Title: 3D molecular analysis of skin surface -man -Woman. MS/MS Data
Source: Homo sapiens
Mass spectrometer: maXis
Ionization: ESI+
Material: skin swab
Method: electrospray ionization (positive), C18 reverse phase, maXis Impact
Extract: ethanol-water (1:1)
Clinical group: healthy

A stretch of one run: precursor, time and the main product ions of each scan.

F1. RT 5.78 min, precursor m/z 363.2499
strong (>30%): 202.106 207.136 225.222 241.138 242.974 245.116 274.101 290.095 304.265 305.150 305.905 321.150 325.143 327.230 330.199 341.183 343.267 352.374 352.699 355.691 361.153 361.187 361.238 363.247

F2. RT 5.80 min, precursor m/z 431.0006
strong (>30%): 98.983 133.099 187.141 208.951 209.050 210.948 229.069 244.033 259.130 277.216 296.227 309.167 318.918 320.921 321.920 329.172 348.213 370.067 371.132 384.175 411.058 411.348 428.882 429.214 429.317
medium (5-30%): 223.133 316.159 319.924

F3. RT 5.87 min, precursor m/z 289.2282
strong (>30%): 107.867 153.022 158.110 161.051 171.115 179.794 189.243 214.127 219.035 233.085 234.091 255.218 272.131 285.934 287.103
medium (5-30%): 243.101

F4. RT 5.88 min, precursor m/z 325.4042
strong (>30%): 97.076 98.983 104.124 107.091 127.074 141.102 142.938 144.935 145.105 154.941 155.042 155.111 156.119 171.003 178.999 189.117 249.258 267.144 267.294 268.235 270.855 273.235 285.278 287.079 308.300 314.233 315.699 323.212

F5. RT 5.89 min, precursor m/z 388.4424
strong (>30%): 269.247 270.250
medium (5-30%): 96.090 165.037 175.118 176.133 200.139 206.012 212.152 228.004 242.937 251.162 255.151 257.736 270.116 280.236 280.335 311.818 331.175 337.225 339.179 348.785 349.176 370.197 371.186 373.159 386.252 386.322

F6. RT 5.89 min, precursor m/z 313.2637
strong (>30%): 135.076 149.058 153.002 166.125 172.874 179.149 180.178 195.132 196.921 227.089 239.161 261.216 266.293 271.163 276.213 279.241 280.306 295.228 296.289 298.311 307.302
medium (5-30%): 193.155 209.842 233.247 246.301 283.011 295.166
weak (<5%): 163.932

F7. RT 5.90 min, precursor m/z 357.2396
strong (>30%): 91.055 101.061 107.067 122.105 123.079 149.133 187.067 195.129 197.021 201.083 222.862 234.754 245.223 263.208 269.243 296.291 299.000 312.215 313.178 313.232 314.184 316.187 322.245 331.201 332.196 338.343 351.208 355.285

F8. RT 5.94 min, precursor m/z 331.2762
strong (>30%): 115.983 125.136 141.156 142.022 153.125 175.020 239.235 242.159 249.104 251.172 253.212 254.224 272.147 275.146 275.186 289.153 292.159 293.211 297.146 311.260 313.180 315.172 329.082 329.179
medium (5-30%): 222.797 239.783 246.095

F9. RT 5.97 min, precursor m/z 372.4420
strong (>30%): 93.058 121.028 129.157 131.981 146.976 207.869 253.213 268.147 269.025 281.252 282.248 283.282 284.113 287.008 291.265 311.186 312.321 318.317 319.162 319.198 332.788 333.162 335.156 336.328 337.328 352.175 366.919 370.327

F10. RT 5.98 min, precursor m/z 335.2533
strong (>30%): 105.067 125.092 152.071 153.017 171.102 171.133 195.054 198.011 211.090 215.054 233.193 247.058 253.212 254.218 259.166 263.127 267.152 277.216 283.889 293.214 295.204 303.304 315.176 316.191 321.310 326.125 333.193 333.286

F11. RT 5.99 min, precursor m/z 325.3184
strong (>30%): 96.931 142.937 182.924 224.157 227.158 281.296 284.268 285.276 296.299
medium (5-30%): 197.007 201.182 217.119 217.172 217.269 220.047 223.222 251.071 265.252 266.170 267.278 284.291 286.274 303.297 307.180 307.267 309.203 323.157 325.322

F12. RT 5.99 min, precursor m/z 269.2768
strong (>30%): 135.007 139.069 154.023 169.075 175.110 197.102 206.112 211.144 222.907 223.198 224.207 267.155
